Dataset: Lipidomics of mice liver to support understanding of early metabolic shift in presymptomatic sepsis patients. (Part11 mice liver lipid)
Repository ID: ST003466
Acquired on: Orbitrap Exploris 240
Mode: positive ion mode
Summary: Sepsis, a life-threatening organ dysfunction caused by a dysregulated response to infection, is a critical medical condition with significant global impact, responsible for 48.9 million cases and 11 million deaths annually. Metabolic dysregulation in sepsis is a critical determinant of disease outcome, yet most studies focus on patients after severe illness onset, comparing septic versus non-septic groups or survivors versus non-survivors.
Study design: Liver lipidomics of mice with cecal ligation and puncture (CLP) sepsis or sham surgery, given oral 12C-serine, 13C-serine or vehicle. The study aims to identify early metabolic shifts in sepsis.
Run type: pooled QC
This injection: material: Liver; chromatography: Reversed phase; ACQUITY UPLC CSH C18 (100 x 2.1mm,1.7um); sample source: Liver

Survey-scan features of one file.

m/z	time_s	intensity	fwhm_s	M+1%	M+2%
989.187	763	1.3e6	9	-	-
990.236	763	1.2e6	16	-	-
1030.281	763	1.0e6	12	-	-
665.511	763	8.9e5	16	-	-
991.184	764	1.9e6	12	64	-
1011.252	764	1.1e6	12	-	-
1010.252	764	1.1e6	11	-	-
1043.298	764	4.3e6	13	55	-
1027.283	764	3.1e6	12	95	-
818.279	764	1.6e6	13	73	57
741.195	765	1.6e6	11	-	-
1018.265	765	5.9e5	12	33	-
1031.281	765	4.8e5	13	-	-
350.892	766	4.0e5	125	-	-
611.544	766	3.7e5	11	-	-
796.585	766	9.5e5	13	46	21
743.194	766	9.2e5	11	50	24
666.514	766	5.4e5	15	-	-
660.556	767	1.5e6	16	49	-
742.196	767	1.1e6	13	-	-
949.199	768	3.9e5	12	-	-
566.551	773	5.4e5	12	44	-
838.632	775	1.9e6	16	55	-
1005.166	781	3.1e6	9	91	91
989.188	781	2.2e6	9	-	-
990.184	781	2.4e6	8	-	-
1031.280	781	4.6e5	10	41	-
1010.325	782	5.8e5	18	93	76
879.160	782	5.6e5	7	60	30
1026.283	783	3.4e6	9	-	-
991.187	783	2.6e6	9	65	37
1029.283	783	1.8e6	9	-	-
967.211	783	1.7e6	9	-	-
969.209	783	1.7e6	9	74	44
877.160	783	6.3e5	9	-	-
686.572	783	4.6e5	9	60	-
1051.153	783	9.0e5	9	64	34
1089.248	783	7.3e5	8	61	28
1065.133	783	6.7e5	9	99	103
878.161	783	6.2e5	8	-	-
1028.180	783	4.4e5	8	101	62
1106.266	783	3.6e5	6	-	-
300.145	784	5.7e5	152	-	-
1148.309	784	5.6e5	8	109	-
1042.225	784	3.8e5	6	93	-
908.238	785	4.8e6	7	83	72
1072.234	785	3.6e6	7	99	90
1167.282	785	3.5e5	6	-	-
708.511	785	1.0e6	8	-	-
1050.205	785	4.7e5	6	-	-
741.195	785	3.9e5	6	-	-
638.572	786	4.7e6	5	45	9
1162.286	786	1.4e6	6	108	-
1061.256	786	9.0e5	8	-	-
677.467	786	8.3e5	5	-	-
337.274	786	7.4e5	4	-	-
1117.227	786	4.5e5	4	-	-
1192.315	787	3.0e6	10	-	-
652.588	787	2.6e6	5	49	12
1208.002	787	2.4e6	4	80	40
1254.187	787	1.5e6	5	120	-
1118.223	787	1.1e6	6	110	99
313.274	787	1.1e6	5	-	-
1224.325	787	8.6e5	4	-	-
593.514	787	8.1e5	5	31	-
1178.297	787	7.2e5	5	59	44
1259.187	787	5.3e5	5	-	-
1283.216	787	5.0e5	4	97	-
389.397	787	4.9e5	12	-	-
683.483	787	4.9e5	5	-	-
666.604	787	4.6e5	5	-	-
1315.246	787	4.0e5	5	-	-
969.312	787	3.7e5	6	-	-
834.257	787	3.0e6	5	78	65
802.285	787	2.3e6	3	72	58
1059.257	787	1.6e6	6	-	-
575.503	787	1.5e6	5	38	-
1058.256	787	1.4e6	7	-	-
1310.250	787	1.2e6	4	108	-
800.271	787	8.8e5	3	-	-
870.310	787	6.8e5	3	-	-
1222.327	787	6.2e5	4	-	-
709.515	787	5.7e5	5	-	-
872.310	787	5.3e5	3	-	-
799.271	787	4.7e5	3	-	-
954.262	787	4.3e5	3	-	-
760.059	787	3.6e5	5	-	-
651.145	788	3.7e6	5	64	46
795.182	788	1.5e6	3	76	48
801.271	788	9.1e5	4	-	-
680.480	788	9.1e5	6	-	-
967.316	788	8.6e5	7	-	-
782.073	788	6.5e5	3	-	-
1132.276	788	5.1e5	3	86	-
1087.322	789	2.3e6	8	-	-
1253.282	790	5.1e6	21	-	-
268.831	790	2.0e6	5	-	-
269.978	790	2.0e6	5	-	-
371.101	790	5.2e6	5	-	-
429.089	790	5.0e6	3	-	-
268.082	790	4.0e6	5	-	-
445.120	790	3.8e6	4	-	-
308.026	790	3.7e6	5	-	-
1057.287	790	3.5e6	5	-	-
268.332	790	3.1e6	4	-	-
268.581	790	2.7e6	5	-	-
415.037	790	2.5e6	3	-	-
341.018	790	2.5e6	4	-	-
266.999	790	2.1e6	4	-	-
268.451	790	1.6e6	4	-	-
1098.323	791	4.1e6	5	-	-
225.043	791	3.1e6	5	-	-
227.451	791	2.7e6	5	-	-
1129.453	791	2.7e6	5	-	-
268.322	791	2.2e6	5	-	-
286.009	791	1.9e6	4	-	-
281.051	791	1.9e6	5	-	-
268.823	791	1.5e6	4	-	-
770.568	791	1.4e6	7	-	-
1138.250	792	4.4e6	4	-	-
746.570	792	3.4e6	6	-	-
1193.315	792	2.3e6	10	100	-
268.572	792	2.0e6	5	-	-
283.030	792	1.9e6	3	-	-
1010.252	792	1.4e6	12	-	-
619.529	792	2.5e6	2	-	-
601.519	793	2.1e6	3	-	-
893.300	793	1.6e6	6	-	-
360.363	793	1.5e6	8	-	-
879.160	793	1.1e6	4	-	-
1026.283	794	5.0e6	8	71	78
624.236	794	4.0e6	4	47	41
877.304	794	3.0e6	3	78	-
1260.035	794	2.6e6	3	110	-
763.115	794	9.3e5	6	-	-
785.329	794	6.5e5	6	-	-
834.257	794	4.6e6	4	58	55
664.588	794	4.4e6	3	51	-
678.604	794	2.6e6	3	-	-
759.894	794	2.0e6	3	-	-
806.967	794	1.3e6	7	-	-
1010.326	794	1.2e6	3	97	80
777.947	794	9.4e5	5	-	-
808.842	795	1.2e6	3	-	-
737.213	795	1.1e6	3	-	-
816.224	795	1.0e6	4	-	-
757.227	795	1.0e6	5	-	-
754.890	795	1.0e6	6	-	-
856.632	795	8.6e5	4	-	-
799.669	796	3.7e6	5	50	-
790.583	796	1.7e6	7	-	-
781.576	796	1.3e6	5	-	-
812.598	796	1.1e6	6	-	-
766.235	796	9.1e5	8	-	-
839.866	796	8.9e5	5	-	-
727.538	796	8.6e5	6	-	-
753.558	796	7.9e5	6	-	-
798.088	796	6.9e5	5	-	-
1148.307	796	6.6e5	5	-	-
796.585	796	4.0e6	5	55	-
722.528	796	1.4e6	21	-	-
821.605	796	1.3e6	5	71	-
776.574	796	1.1e6	5	-	-
834.114	796	1.0e6	10	-	-
767.788	796	7.9e5	5	-	-
808.261	796	7.9e5	6	-	-
846.996	796	7.4e5	8	-	-
1239.264	796	7.0e5	18	-	-
818.566	796	6.7e5	3	-	-
828.609	796	6.5e5	6	-	-
797.028	796	6.3e5	7	-	-
783.078	796	6.0e5	7	150	-
788.618	796	5.6e5	7	-	-
1297.344	797	5.0e6	5	114	86
1296.343	797	3.8e6	5	-	-
773.653	797	2.9e6	5	51	-
536.613	797	2.5e6	4	44	-
792.333	797	1.4e6	5	-	-
756.559	797	1.2e6	8	-	-
796.086	797	1.1e6	8	-	-
774.455	797	1.1e6	6	-	-
805.095	797	9.8e5	8	-	-
766.342	797	8.8e5	8	-	-
825.107	797	8.6e5	5	-	-
758.114	797	8.5e5	8	-	-
758.565	797	6.4e5	8	-	-
1354.405	797	5.3e5	3	-	-
815.975	797	4.6e5	4	-	-
1223.326	798	3.5e6	4	98	70
850.624	798	1.3e6	6	-	-
844.646	798	1.1e6	6	69	-
762.895	798	9.9e5	7	-	-
775.792	798	8.9e5	5	-	-
927.689	798	8.7e5	10	-	-
776.016	798	6.6e5	3	-	-
792.585	798	6.4e5	5	-	-
828.857	798	6.3e5	3	-	-
1179.194	798	6.2e5	5	-	-
805.342	798	5.7e5	3	-	-
890.653	798	5.3e5	5	-	-
803.092	798	5.1e5	6	-	-
1222.325	798	2.4e6	5	-	-
761.560	798	1.2e6	6	-	-
814.477	798	1.1e6	7	-	-
782.466	798	1.0e6	6	-	-
769.346	798	8.5e5	5	-	-
839.617	798	8.4e5	3	-	-
854.374	798	8.1e5	3	-	-
826.984	798	7.7e5	8	-	-
784.955	798	7.6e5	4	-	-
788.915	798	6.9e5	5	-	-
771.010	798	6.8e5	5	-	-
843.621	798	6.4e5	11	-	-
780.796	798	5.7e5	5	-	-
1258.186	798	5.5e5	10	-	-
849.599	798	5.3e5	3	-	-
777.575	799	1.5e6	5	-	-
795.256	799	1.1e6	8	-	-
796.920	799	1.1e6	5	-	-
1254.190	799	9.8e5	15	-	-
748.551	799	9.3e5	7	-	-
764.676	799	8.8e5	7	-	-
766.121	799	7.9e5	4	-	-
756.227	799	7.8e5	5	-	-
790.466	799	7.8e5	5	-	-
783.910	799	6.6e5	5	-	-
787.135	799	6.3e5	5	-	-
770.901	799	6.0e5	7	-	-
1151.297	799	5.2e5	3	-	-
667.528	800	1.2e6	3	-	-
782.355	800	1.1e6	3	-	-
950.702	800	1.1e6	3	-	-
803.471	800	1.0e6	6	-	-
807.928	800	9.4e5	5	-	-
1312.250	800	8.6e5	14	-	-
819.486	800	8.4e5	5	-	-
746.553	800	8.0e5	5	-	-
793.584	800	7.2e5	4	-	-
795.590	800	6.9e5	3	-	-
835.616	800	6.8e5	3	-	-
808.595	800	6.8e5	5	67	-
772.459	800	6.7e5	7	87	-
805.265	800	6.3e5	8	-	-
848.743	800	6.1e5	6	-	-
757.893	800	6.1e5	8	-	-
790.250	800	5.9e5	5	-	-
1169.616	800	5.9e5	3	-	-
848.654	800	5.3e5	3	-	-
793.697	800	5.1e5	6	-	-
983.259	800	1.4e6	3	-	-
785.580	800	9.6e5	5	-	-
610.540	800	9.1e5	3	-	-
892.659	800	7.3e5	6	-	-
795.141	800	7.3e5	4	-	-
787.026	800	6.7e5	5	-	-
813.042	800	6.1e5	6	-	-
792.028	800	5.9e5	4	-	-
816.043	800	4.9e5	5	-	-
1310.253	801	6.0e5	8	-	-
817.935	801	5.4e5	5	-	-
869.647	801	4.9e5	9	-	-
1224.248	802	1.5e6	21	-	-
936.268	802	1.2e6	3	-	-
811.600	802	1.0e6	6	-	-
965.301	802	9.6e5	3	-	-
1238.262	802	9.1e5	14	-	-
767.565	802	8.2e5	10	-	-
1313.249	802	8.0e5	7	-	-
964.300	802	8.0e5	3	-	-
782.243	802	7.7e5	8	-	-
638.655	802	7.2e5	7	-	-
1226.247	802	7.0e5	19	-	-
938.269	802	6.6e5	3	-	-
824.279	802	6.3e5	7	116	-
764.342	802	6.2e5	3	-	-
798.479	802	5.5e5	6	-	-
962.515	802	4.7e5	10	-	-
1003.285	802	4.6e5	7	-	-
1240.264	802	4.2e5	7	-	-
1217.147	802	4.0e5	7	-	-
565.567	802	1.2e6	5	41	-
1255.189	802	9.5e5	14	-	-
852.252	802	8.1e5	7	-	-
816.378	802	7.4e5	5	-	-
985.529	802	7.1e5	6	-	-
759.454	802	5.8e5	5	-	-
962.715	802	4.8e5	7	-	-
864.638	802	4.5e5	6	-	-
1256.187	803	1.5e6	10	60	-
772.583	803	1.2e6	3	43	-
1330.205	803	5.5e5	6	85	-
833.615	803	4.9e5	8	-	-
1201.217	803	4.9e5	6	-	-
853.634	803	4.2e5	6	-	-
1086.250	803	4.9e6	5	102	107
758.222	803	3.5e6	4	70	59
1049.155	803	3.4e6	7	-	-
1027.179	803	1.8e6	5	84	85
1132.275	803	1.6e6	7	113	-
1179.297	803	1.4e6	7	66	-
802.632	803	1.4e6	5	59	-
846.627	803	8.6e5	6	-	-
840.650	803	8.3e5	5	72	-
803.151	803	5.6e5	5	-	-
1143.206	803	5.0e5	5	-	-
997.542	803	4.4e5	5	-	-
1168.283	803	3.9e5	4	-	-
1050.149	804	4.7e6	5	105	68
1194.313	804	4.6e6	6	-	-
1163.284	804	4.4e6	12	-	-
1165.283	804	2.9e6	12	57	-
1065.132	804	2.5e6	5	100	109
662.572	804	1.8e6	5	46	-
804.592	804	1.7e6	4	43	-
1255.281	804	1.3e6	21	-	-
1196.308	804	1.2e6	5	38	-
937.127	804	1.2e6	4	-	-
780.590	804	1.0e6	4	-	-
794.311	804	9.2e5	3	68	-
1020.557	804	9.0e5	4	-	-
1071.218	804	8.6e5	5	-	-
748.621	804	8.2e5	5	-	-
1008.748	804	7.2e5	5	-	-
1070.219	804	7.1e5	5	-	-
368.425	804	5.6e5	12	-	-
300.145	804	5.6e5	13	-	-
800.673	804	5.4e5	3	-	-
938.127	805	1.2e6	4	76	53
802.268	805	8.4e5	3	-	-
1011.166	805	7.7e5	8	-	-
683.501	805	5.7e5	3	-	-
1020.354	805	5.3e5	8	-	-
1032.367	805	5.0e5	3	-	-
668.531	805	4.1e5	3	-	-
817.193	805	1.8e6	3	-	-
818.194	805	1.6e6	3	81	45
800.267	805	1.1e6	3	-	-
1150.309	805	1.0e6	3	74	41
801.268	805	9.0e5	3	-	-
1148.309	805	8.0e5	3	110	-
1179.194	805	4.7e5	8	-	-
804.486	805	4.1e5	3	-	-
1181.192	805	3.8e5	4	-	-
952.303	806	1.3e6	3	72	-
685.435	806	6.9e5	18	-	-
1043.975	806	5.4e5	4	-	-
1300.212	806	5.0e5	5	-	-
1008.948	806	4.9e5	5	-	-
1222.249	807	1.8e6	21	-	-
1161.266	807	8.3e5	12	-	-
1221.233	807	6.1e5	5	-	-
972.299	807	4.9e5	3	-	-
891.212	807	4.7e5	3	-	-
1043.772	807	4.4e5	5	-	-
938.267	807	4.3e5	4	-	-
723.532	807	7.8e5	20	-	-
774.636	807	7.6e5	7	43	-
852.269	807	7.5e5	5	-	-
1211.272	807	6.4e5	14	64	-
1078.798	807	5.9e5	4	-	-
1055.182	807	3.9e5	3	-	-
849.272	808	3.6e6	7	80	-
1078.400	808	5.5e5	4	-	-
728.265	808	5.3e5	3	-	-
1055.586	808	4.3e5	3	-	-
1066.793	808	3.7e5	3	-	-
880.159	809	7.2e5	5	77	-
911.678	809	5.0e5	4	-	-
905.336	809	4.2e5	7	-	-
1176.292	809	2.9e6	5	105	78
1011.251	809	2.6e6	5	-	-
1010.250	809	2.1e6	5	-	-
877.159	809	1.9e6	5	74	-
1140.210	809	1.8e6	3	112	80
1209.276	809	9.1e5	15	-	-
1160.264	809	7.4e5	9	-	-
1148.251	809	6.1e5	3	-	-
985.371	809	5.8e5	3	-	-
1181.296	809	5.3e5	8	-	-
814.339	809	5.1e5	5	-	-
1117.228	809	4.7e5	3	-	-
338.342	809	4.6e5	9	-	-
580.567	809	4.3e5	3	-	-
1025.263	809	4.3e5	4	-	-
1168.282	809	3.9e5	5	-	-
1118.223	810	3.6e6	5	103	96
1085.345	810	3.0e6	7	98	62
1084.344	810	2.6e6	7	-	-
1157.182	810	1.4e6	5	63	51
1175.283	810	1.2e6	6	-	-
1155.182	810	1.2e6	5	99	-
1174.285	810	1.0e6	7	-	-
802.249	810	8.6e5	3	56	-
1103.193	810	8.4e5	6	-	-
1102.196	810	6.4e5	6	-	-
788.617	810	4.2e5	8	-	-
680.480	811	1.7e6	21	-	-
548.504	811	1.4e6	9	42	-
288.922	811	6.5e5	18	-	-
741.195	811	4.6e5	3	-	-
